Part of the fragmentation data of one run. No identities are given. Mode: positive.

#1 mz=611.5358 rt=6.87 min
strong (>30%): 316.2265 280.2645 318.2394
medium (5-30%): 263.2372 281.2660 245.2292 296.2569 279.2350
weak (<5%): 317.2225 121.1029 175.1487 198.1837 161.1334 210.1879 149.1343 165.1640 81.0713 264.2417 196.1691 315.2333 95.0869 297.2563 142.1267 147.1185 163.1509 133.1014 179.1762 123.1185

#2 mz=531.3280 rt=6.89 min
strong (>30%): 279.1554 320.2538 261.1488 167.0315 163.0804 485.2221
medium (5-30%): 123.0448 177.0536 235.1660 233.1538 149.0593 235.1805 318.2355 163.0672 137.1355 119.0958 107.0495
weak (<5%): 149.0287 236.1597 133.0650 43.0573

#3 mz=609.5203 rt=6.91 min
strong (>30%): 296.2576 279.2314
medium (5-30%): 297.2637 280.2320
weak (<5%): 181.1245 243.2107 278.2441 261.2175 233.2183 123.1169 314.3388 355.0708 280.2460 137.1360 184.1701 251.2353 125.0960 198.1450

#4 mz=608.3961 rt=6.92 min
strong (>30%): 296.2583 279.2304
medium (5-30%): 295.2247 261.2180
weak (<5%): 278.2509 243.2116 195.1364 243.2253 125.0914 95.0866 109.1040 95.0828 181.1294

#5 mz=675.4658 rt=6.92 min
strong (>30%): 629.4514 380.2088 334.2121 318.2393 380.2343 380.2631
medium (5-30%): 319.2437 675.4757 296.2502 321.2607 335.2927 629.3084 194.1159 181.0885 398.2285 379.2432 362.2603
weak (<5%): 379.2666 319.2273 302.2730 69.0361 55.0568

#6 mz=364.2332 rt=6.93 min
strong (>30%): 318.2334
medium (5-30%): 316.2263 300.2126 248.1572 69.0456 248.1444 190.1008 336.2464 82.0132

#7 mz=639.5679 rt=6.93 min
strong (>30%): 296.2600 279.2350
medium (5-30%): 297.2616 603.3235 261.2294 280.2569 278.2507 157.1233 324.2906 281.2379
weak (<5%): 224.2091 324.3071 307.2612 97.0991

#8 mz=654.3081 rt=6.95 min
strong (>30%): 654.3098
medium (5-30%): 107.0516 163.0753 296.2558 318.2321 133.0638 279.2366 251.1155 145.0652 337.1389 189.0967 325.1414 297.2572 296.2646 105.0733
weak (<5%): 119.0448 171.0791 280.2602 117.0689 359.2250 81.0687 147.0831 275.1093 121.0667

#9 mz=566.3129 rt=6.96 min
strong (>30%): 280.2618 163.0754 263.2440 318.2375 325.1503 566.3198
medium (5-30%): 251.1982 107.0494 237.1477 195.0741 177.1028 105.0676 133.0656 189.0892 147.0816 121.0635 107.0599 91.0568 171.0799 123.1196 307.1320 159.0819

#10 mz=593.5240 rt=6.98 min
strong (>30%): 296.2565 279.2308
medium (5-30%): 280.2615 127.1121 297.2617 261.2207 169.1219
weak (<5%): 135.1164 109.1013 153.1271 243.2081 298.2605 95.0870 245.2242 263.2379 170.1517 278.2475 57.0727 81.0703 123.1167 233.2266 280.2301

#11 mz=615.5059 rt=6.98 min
strong (>30%): 318.2400
medium (5-30%): 320.2542 319.2415
weak (<5%): 305.1751

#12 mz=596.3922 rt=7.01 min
strong (>30%): 318.2402
medium (5-30%): 281.2654 280.2644
weak (<5%): 296.2524 263.2388 245.2254 264.2438 246.2277 297.2592 298.2600 299.2625 179.1788

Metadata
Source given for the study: unidentified soil organisms
Instrument: TripleTOF 5600
Sample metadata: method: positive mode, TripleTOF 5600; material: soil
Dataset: Nitrogen deposition soil samples
MassIVE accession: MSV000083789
